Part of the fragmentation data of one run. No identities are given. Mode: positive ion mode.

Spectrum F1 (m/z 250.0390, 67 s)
n;ProductMz;abundance
1;137.0466;100.00
2;176.0382;28.81
3;234.9514;23.22
4;178.0532;20.70
5;194.0506;18.91
6;240.0553;17.53
7;136.0630;16.85
8;196.0658;13.12
9;222.0458;10.88
10;208.0289;7.62
11;158.0288;7.02
12;120.0826;6.93
13;160.0447;6.43
14;216.9442;5.78
15;204.0371;5.60
16;84.9593;4.64
17;201.0429;3.99
18;110.0724;3.95
19;180.0551;3.85
20;241.0567;3.81
21;144.9686;3.63

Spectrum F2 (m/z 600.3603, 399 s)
n;ProductMz;abundance
1;577.3421;100.00
2;595.3502;50.15
3;578.3442;37.04
4;596.3585;12.11
5;579.3495;6.33
6;559.3315;6.23
7;580.3422;5.93
8;595.2987;4.93
9;277.2168;4.37
10;279.2341;4.02
11;597.3251;3.87

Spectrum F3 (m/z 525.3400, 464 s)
n;ProductMz;abundance
1;525.3407;100.00
2;467.3531;12.10
3;379.2562;2.83
4;271.1555;2.65
5;328.3986;2.18
6;380.2528;2.08
7;523.3293;2.05

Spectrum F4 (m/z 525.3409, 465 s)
n;ProductMz;abundance
1;525.3414;100.00
2;467.3556;9.79
3;481.3672;5.15
4;522.3382;3.88
5;379.2511;3.66
6;131.0018;3.32

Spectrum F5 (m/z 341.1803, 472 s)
n;ProductMz;abundance
1;341.1796;100.00
2;202.0506;8.67
3;251.0960;6.62
4;241.0725;5.13
5;303.1302;5.02
6;223.0610;4.96
7;225.0796;4.79

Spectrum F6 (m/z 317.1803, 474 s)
n;ProductMz;abundance
1;317.1799;100.00
2;146.9987;12.48
3;297.1363;8.10
4;110.9751;7.90
5;128.9862;6.84
6;115.9799;6.57
7;222.0774;5.64
8;245.1102;5.51
9;97.9658;5.31
10;151.9983;5.31
11;189.0452;5.31

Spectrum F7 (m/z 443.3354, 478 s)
n;ProductMz;abundance
1;443.3353;100.00
2;151.0766;10.73
3;136.0767;8.09

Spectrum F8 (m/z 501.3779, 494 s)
n;ProductMz;abundance
1;501.3773;100.00
2;499.3428;34.89
3;372.2184;6.71
4;484.3015;6.45
5;482.3529;4.74

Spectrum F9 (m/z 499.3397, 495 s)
n;ProductMz;abundance
1;499.3397;100.00
2;497.2776;4.30
3;497.3644;3.45
4;372.2159;3.19
5;481.3275;2.60
6;497.3192;1.91
7;441.2105;1.81
8;283.1731;1.37
9;337.2065;1.34

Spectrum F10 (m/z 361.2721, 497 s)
n;ProductMz;abundance
1;337.2066;100.00
2;319.1933;25.02
3;338.2088;10.75
4;355.2185;10.19
5;320.1959;6.36
6;359.2421;3.78

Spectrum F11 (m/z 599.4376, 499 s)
n;ProductMz;abundance
1;337.2060;100.00
2;319.1954;19.68
3;338.2097;19.59
4;355.2167;15.80
5;320.1987;5.01
6;279.2328;2.81
7;356.2203;2.66

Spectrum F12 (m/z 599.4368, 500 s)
n;ProductMz;abundance
1;337.2064;100.00
2;319.1944;19.60
3;338.2101;18.01
4;355.2176;15.95
5;320.1998;3.77
6;356.2208;2.99
7;279.2343;2.96

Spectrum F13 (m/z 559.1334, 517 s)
n;ProductMz;abundance
1;559.1345;100.00
2;223.0659;23.45
3;225.0445;17.57
4;357.0704;15.76
5;287.0108;14.37
6;356.0711;14.31
7;301.0606;11.23
8;300.0638;8.20
9;373.0988;7.27
10;283.0482;7.21
11;285.0121;7.10
12;286.0158;7.10
13;355.0698;6.87
14;299.0620;6.63
15;224.0616;6.40
16;358.0729;6.17
17;227.0373;5.00
18;361.0356;4.77
19;557.3715;4.60

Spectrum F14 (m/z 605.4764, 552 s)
n;ProductMz;abundance
1;605.4761;100.00
2;307.2232;18.81
3;603.4195;9.79
4;321.2398;8.29
5;87.0439;5.92

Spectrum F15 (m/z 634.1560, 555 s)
n;ProductMz;abundance
1;634.1517;100.00
2;357.0699;23.59
3;223.0635;19.68
4;225.0609;14.91
5;300.0624;13.09
6;358.0696;12.13
7;299.0628;11.46
8;355.0669;11.18
9;301.0601;10.89
10;298.0856;10.80
11;356.0701;10.22
12;373.0993;9.75
13;224.0630;8.50
14;285.0071;8.41
15;226.0580;8.31
16;227.0422;8.03

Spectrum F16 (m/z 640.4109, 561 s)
n;ProductMz;abundance
1;640.4103;100.00
2;87.0449;17.87
3;617.4053;7.89
4;359.2103;7.76
5;460.8048;5.09

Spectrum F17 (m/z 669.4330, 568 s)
n;ProductMz;abundance
1;669.4338;100.00
2;87.0435;7.71
3;164.6280;3.91

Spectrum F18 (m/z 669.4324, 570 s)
n;ProductMz;abundance
1;669.4315;100.00
2;87.0445;20.26
3;646.4301;6.86
4;203.1296;6.55

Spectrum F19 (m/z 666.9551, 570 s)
n;ProductMz;abundance
1;87.0436;100.00
2;203.1266;40.45

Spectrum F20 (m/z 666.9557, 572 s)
n;ProductMz;abundance
1;87.0446;100.00
2;203.1282;31.05
3;646.4214;29.54

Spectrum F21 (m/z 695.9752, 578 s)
n;ProductMz;abundance
1;87.0438;100.00
2;675.4451;25.29
3;261.1699;23.60
4;693.5072;23.60

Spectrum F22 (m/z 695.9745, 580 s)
n;ProductMz;abundance
1;87.0443;100.00
2;675.9545;28.52
3;203.1277;24.90
4;117.0894;16.54
5;675.4554;14.45

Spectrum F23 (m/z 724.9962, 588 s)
n;ProductMz;abundance
1;87.0446;100.00
2;203.1298;27.78
3;261.1737;19.45
4;704.9748;14.66
5;704.4907;14.20
6;447.2931;13.12
7;649.4109;12.50
8;88.0436;12.19
9;704.4570;11.88
10;158.9704;11.73
11;417.2438;11.73

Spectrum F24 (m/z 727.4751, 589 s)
n;ProductMz;abundance
1;727.4750;100.00
2;87.0447;20.57
3;725.8339;15.04
4;725.4928;13.16
5;725.1542;7.60
6;724.8264;4.84
7;704.4724;4.03
8;203.1261;2.73

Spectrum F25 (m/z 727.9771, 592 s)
n;ProductMz;abundance
1;727.9773;100.00
2;725.8253;25.95
3;725.4964;20.11
4;87.0440;19.59
5;726.1658;17.76
6;725.1576;14.77
7;724.8163;14.09
8;417.2461;6.70
9;705.9824;6.07

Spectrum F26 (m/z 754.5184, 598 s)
n;ProductMz;abundance
1;87.0434;100.00
2;203.1291;33.06
3;81.0322;30.00
4;533.3240;19.38
5;733.4962;18.98

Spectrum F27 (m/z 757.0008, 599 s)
n;ProductMz;abundance
1;756.9958;100.00
2;87.0440;14.06
3;203.1274;5.78
4;734.0001;4.40
5;81.0294;3.16
6;341.1959;2.99
7;261.1685;2.72

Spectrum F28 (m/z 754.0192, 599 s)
n;ProductMz;abundance
1;87.0447;100.00
2;203.1287;23.84
3;751.8360;17.49
4;117.0920;16.64

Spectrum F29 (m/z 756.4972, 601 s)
n;ProductMz;abundance
1;756.4977;100.00
2;87.0448;25.49
3;203.1293;5.04
4;81.0326;3.48
5;145.0888;3.15
6;475.2893;2.99
7;200.1220;2.73

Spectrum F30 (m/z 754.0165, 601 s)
n;ProductMz;abundance
1;87.0442;100.00
2;203.1261;21.50
3;261.1684;14.28
4;751.4661;13.16
5;733.9932;12.30

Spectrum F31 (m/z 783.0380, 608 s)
n;ProductMz;abundance
1;87.0437;100.00
2;203.1289;45.09
3;117.0925;24.05
4;200.1234;23.65
5;175.1324;23.05
6;533.3312;20.64
7;779.5345;18.43
8;764.0378;15.23

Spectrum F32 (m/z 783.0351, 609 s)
n;ProductMz;abundance
1;87.0442;100.00
2;203.1276;36.01
3;99.0818;26.15
4;725.8318;16.77
5;117.0906;16.44
6;261.1701;16.28
7;762.5068;15.47
8;621.4203;13.82
9;780.5207;13.82
10;229.1436;13.16
11;204.1370;12.83
12;200.1210;12.50

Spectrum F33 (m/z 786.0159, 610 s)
n;ProductMz;abundance
1;786.0190;100.00
2;87.0436;14.79
3;203.1289;8.01
4;783.5339;7.74
5;784.2059;3.70
6;157.1238;3.22
7;783.8626;3.16
8;457.2693;2.75
9;765.4863;2.75

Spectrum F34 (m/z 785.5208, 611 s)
n;ProductMz;abundance
1;785.5186;100.00
2;87.0452;16.08
3;783.8887;6.76
4;783.5449;6.03
5;762.5167;5.04
6;200.1243;4.45
7;782.1921;4.24
8;203.1292;4.13
9;261.1695;3.57
10;763.0141;3.45
11;783.1830;3.28
12;175.1353;3.19
13;145.0873;3.10
14;226.9478;2.64
15;88.0471;2.58
16;417.2461;2.55
17;610.7410;2.55

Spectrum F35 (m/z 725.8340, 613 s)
n;ProductMz;abundance
1;725.8338;100.00
2;447.2949;17.75
3;117.0906;15.93
4;380.2535;15.01
5;438.2899;11.57
6;175.1339;11.05
7;496.3289;11.05
8;679.4660;10.40
9;467.3131;8.52
10;438.7928;8.00
11;587.5511;7.28
12;409.2699;7.09
13;525.3551;7.09
14;351.2315;7.03
15;505.3391;6.63
16;612.4202;6.57
17;400.2584;6.11
18;621.4203;6.11
19;371.2395;6.05
20;563.3723;5.85
21;467.8145;5.79
22;554.3750;5.72

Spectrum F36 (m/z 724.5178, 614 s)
n;ProductMz;abundance
1;496.3330;100.00
2;563.3776;97.54
3;525.3518;81.64
4;467.3139;74.84
5;447.2979;69.06
6;389.2535;68.58
7;87.0481;62.79
8;175.1336;62.79
9;505.3298;62.79
10;679.4603;55.09
11;496.8290;54.58
12;117.0906;53.13
13;409.7705;52.17
14;409.2697;50.72
15;215.1488;49.25
16;226.9545;47.81
17;380.2458;47.81
18;525.8600;47.81
19;622.4244;46.84
20;438.3010;44.91
21;680.4615;44.91
22;81.0325;43.95

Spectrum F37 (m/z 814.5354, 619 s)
n;ProductMz;abundance
1;814.5393;100.00
2;87.0448;23.52
3;203.1284;6.95
4;261.1714;4.83
5;200.1229;3.75
6;812.0599;2.94
7;533.3255;2.87
8;417.2441;2.61
9;99.0800;2.55
10;705.4434;2.55

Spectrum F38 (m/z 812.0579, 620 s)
n;ProductMz;abundance
1;87.0441;100.00
2;200.1237;35.84
3;117.0926;22.71
4;203.1269;22.51
5;812.0566;21.77
6;765.5038;17.64
7;175.1352;16.70
8;115.0742;16.32
9;229.1441;16.14
10;261.1690;15.76
11;233.1745;14.82
12;226.9578;14.64
13;176.1379;14.26

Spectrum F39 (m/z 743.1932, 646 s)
n;ProductMz;abundance
1;438.2923;100.00
2;505.3317;87.99
3;233.1758;85.11
4;737.5087;78.37
5;496.3401;76.90
6;175.1304;75.98
7;87.0450;70.65
8;409.2710;59.62
9;679.4537;54.35
10;226.9478;52.39
11;117.0940;50.00
12;389.2514;50.00
13;115.0755;42.31
14;438.7840;42.31
15;554.3923;42.31
16;496.8371;39.89
17;563.3904;38.94

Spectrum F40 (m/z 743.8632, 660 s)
n;ProductMz;abundance
1;409.2704;100.00
2;438.2900;76.76
3;389.2559;73.97
4;737.5054;72.90
5;741.1580;66.65
6;741.5038;66.65
7;505.3357;62.16
8;226.9489;58.35
9;467.3127;57.62
10;554.8725;55.22
11;467.8136;50.00
12;117.0912;48.61
13;525.3524;47.22
14;680.4649;47.22
15;679.4661;46.88
16;233.1781;44.80
17;351.2374;40.28
18;175.1347;39.94
19;438.7943;36.82
20;380.2530;34.72
21;554.3865;34.72
22;583.8914;32.98

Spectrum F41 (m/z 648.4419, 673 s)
n;ProductMz;abundance
1;648.4426;100.00
2;226.9522;10.20
3;158.9634;8.71
4;646.4291;6.57
5;409.2680;4.32
6;216.9266;4.24
7;447.2953;3.55
8;243.9410;3.52
9;90.9777;3.48
10;175.0378;3.48
11;505.3385;3.40
12;389.2541;3.28
13;87.0436;3.06
14;313.1983;2.90

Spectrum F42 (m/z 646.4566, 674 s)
n;ProductMz;abundance
1;226.9522;100.00
2;90.9777;84.33
3;447.2949;77.39
4;158.9633;76.51
5;87.0441;63.04
6;621.4169;54.35
7;117.0937;53.91
8;467.3043;48.71
9;496.3282;44.78
10;216.9233;44.34
11;80.9460;41.75

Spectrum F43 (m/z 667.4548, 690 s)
n;ProductMz;abundance
1;667.4527;100.00
2;226.9528;33.47
3;158.9646;23.55
4;371.2377;6.04
5;389.2464;5.59
6;294.9362;5.55
7;87.0443;5.25
8;157.1221;4.81
9;390.2538;4.76
10;438.2888;4.32
11;505.3425;3.73

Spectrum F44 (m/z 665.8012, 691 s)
n;ProductMz;abundance
1;226.9523;100.00
2;158.9643;59.38
3;117.0908;25.29
4;662.4620;21.83
5;87.0437;19.80
6;409.2675;17.48
7;175.1313;15.61
8;652.1021;14.45
9;409.7693;13.87
10;81.0309;13.73
11;90.9751;13.59
12;467.3160;11.27
13;389.2529;11.13

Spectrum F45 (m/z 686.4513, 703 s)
n;ProductMz;abundance
1;686.4520;100.00
2;226.9564;9.89
3;90.9767;7.50
4;87.0459;6.85
5;203.1295;5.56
6;107.9683;5.17
7;218.9213;4.98

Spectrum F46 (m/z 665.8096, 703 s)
n;ProductMz;abundance
1;226.9524;100.00
2;158.9662;54.69
3;90.9765;29.64
4;663.4326;20.90
5;409.2662;14.28
6;87.0435;11.57
7;662.4547;10.39
8;563.3723;10.27
9;505.3333;10.03

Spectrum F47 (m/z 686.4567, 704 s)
n;ProductMz;abundance
1;686.4542;100.00
2;226.9514;16.58
3;87.0452;14.55
4;158.9647;9.51
5;667.7975;8.65
6;672.1202;7.49
7;216.9235;6.70
8;667.4548;6.41
9;162.9966;5.62
10;621.4274;5.62
11;88.0492;5.55

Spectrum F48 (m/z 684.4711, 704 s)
n;ProductMz;abundance
1;226.9517;100.00
2;87.0459;49.46
3;671.1237;41.28
4;389.2457;38.43
5;681.2604;33.81
6;90.9770;30.96
7;505.3346;29.54
8;649.4088;28.47
9;158.9657;27.76
10;681.9478;27.39

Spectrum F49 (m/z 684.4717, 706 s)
n;ProductMz;abundance
1;226.9528;100.00
2;87.0444;77.64
3;158.9644;46.14
4;681.2191;39.50
5;670.7900;37.77
6;203.1298;36.72
7;671.1245;35.30
8;682.7031;33.91
9;343.2177;30.76
10;681.9399;30.76
11;682.4587;30.08
12;99.0803;26.93
13;175.0356;26.56
14;682.7918;26.56

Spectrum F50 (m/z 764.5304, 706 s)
n;ProductMz;abundance
1;764.5286;100.00
2;226.9519;36.21
3;525.3560;8.29
4;496.3304;8.03
5;583.3917;7.90
6;117.0917;7.71
7;158.9642;7.65
8;467.3098;7.65
9;438.2943;7.26
10;215.1476;7.01
11;447.2971;6.44
12;554.3696;6.37
13;99.0824;6.18
14;409.2699;6.12
15;175.1330;5.93
16;762.5381;5.67
17;525.8640;5.55
18;612.4073;5.48
19;505.3306;5.23
20;233.1777;5.16
21;389.2470;5.04

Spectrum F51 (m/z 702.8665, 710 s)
n;ProductMz;abundance
1;226.9526;100.00
2;158.9642;26.20
3;699.4523;7.31
4;90.9767;5.47
5;298.9715;5.30
6;362.9254;4.49
7;669.4266;4.44
8;159.9705;3.67
9;227.9542;3.29

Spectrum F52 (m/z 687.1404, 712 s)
n;ProductMz;abundance
1;687.1393;100.00
2;685.4399;8.12
3;226.9507;5.57
4;87.0457;5.09
5;679.4623;4.91
6;438.2906;4.20
7;409.2705;4.05
8;158.9663;3.78
9;525.3518;3.75
10;389.2520;3.54
11;505.3334;3.42
12;563.3801;3.42
13;467.3085;3.31
14;447.2906;3.21
15;438.7979;2.77
16;90.9759;2.47
17;243.9459;2.44
18;448.3048;2.44
19;495.3241;2.41
20;216.9259;2.29
21;670.7889;2.29
22;496.8367;2.26

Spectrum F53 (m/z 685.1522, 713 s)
n;ProductMz;abundance
1;226.9518;100.00
2;467.3100;92.43
3;158.9641;82.27
4;380.2536;80.61
5;409.2654;73.64
6;563.3777;73.64
7;90.9765;72.58
8;175.1364;63.41
9;389.2478;54.81
10;621.4203;50.53
11;117.0933;47.84
12;331.2076;44.62
13;525.3518;42.99
14;87.0449;42.46
15;683.4495;41.93
16;505.3300;40.84

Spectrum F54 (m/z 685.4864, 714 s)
n;ProductMz;abundance
1;226.9522;100.00
2;158.9635;65.53
3;683.4561;48.27
4;438.2859;47.24
5;467.3118;41.04
6;621.4124;41.04
7;409.7671;40.36
8;679.4536;37.94
9;447.2925;37.60
10;389.2552;36.21
11;496.8377;35.52
12;313.1999;35.18
13;203.1311;34.47
14;175.0382;31.37
15;505.3399;30.35
16;564.3879;29.66
17;563.3766;28.96
18;99.0804;28.61
19;496.3371;27.25
20;448.2968;26.56

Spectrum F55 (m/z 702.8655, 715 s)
n;ProductMz;abundance
1;226.9528;100.00
2;158.9649;25.81
3;90.9748;14.43
4;362.9308;10.28
5;699.4767;5.51
6;430.9187;5.11
7;699.9762;4.24
8;230.9879;4.02

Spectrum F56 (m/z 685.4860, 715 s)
n;ProductMz;abundance
1;351.2284;100.00
2;226.9500;81.45
3;563.3708;67.14
4;447.2954;63.92
5;90.9765;52.88
6;525.3477;52.49
7;496.3413;51.07
8;409.2691;49.63
9;380.2488;48.93
10;683.4455;48.93
11;389.2567;40.36
12;175.1340;39.28
13;438.2918;38.94
14;117.0911;35.35
15;448.3029;35.35
16;467.3099;35.35
17;158.9623;32.86
18;679.4589;30.71
19;683.9491;28.56
20;505.3397;28.22
21;157.1256;27.49

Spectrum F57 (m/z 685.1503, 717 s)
n;ProductMz;abundance
1;226.9510;100.00
2;447.3004;73.32
3;467.3087;66.95
4;438.2971;58.38
5;117.0905;57.02
6;409.2722;52.51
7;621.4146;52.51
8;243.9444;51.13
9;679.4744;48.42
10;683.4539;47.97
11;313.2023;46.14
12;496.3292;46.14
13;505.3383;40.72
14;380.2491;40.27
15;496.8350;38.92
16;158.9658;36.66
17;554.8827;35.73
18;175.1313;34.83
19;680.4618;34.83

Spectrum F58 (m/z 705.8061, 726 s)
n;ProductMz;abundance
1;705.8044;100.00
2;226.9527;79.30
3;158.9656;18.47
4;87.0443;17.26
5;362.9252;12.29
6;690.4598;7.05
7;203.1293;6.05
8;591.3664;5.51
9;702.4937;5.51
10;417.2441;5.31
11;298.9704;5.17

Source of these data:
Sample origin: Mus musculus
Mass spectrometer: maXis
Preparation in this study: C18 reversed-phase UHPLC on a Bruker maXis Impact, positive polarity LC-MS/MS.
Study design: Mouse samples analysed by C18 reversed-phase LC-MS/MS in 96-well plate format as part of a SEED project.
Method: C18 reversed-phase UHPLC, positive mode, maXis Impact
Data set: SEED - select analysis files
Tags: SEED
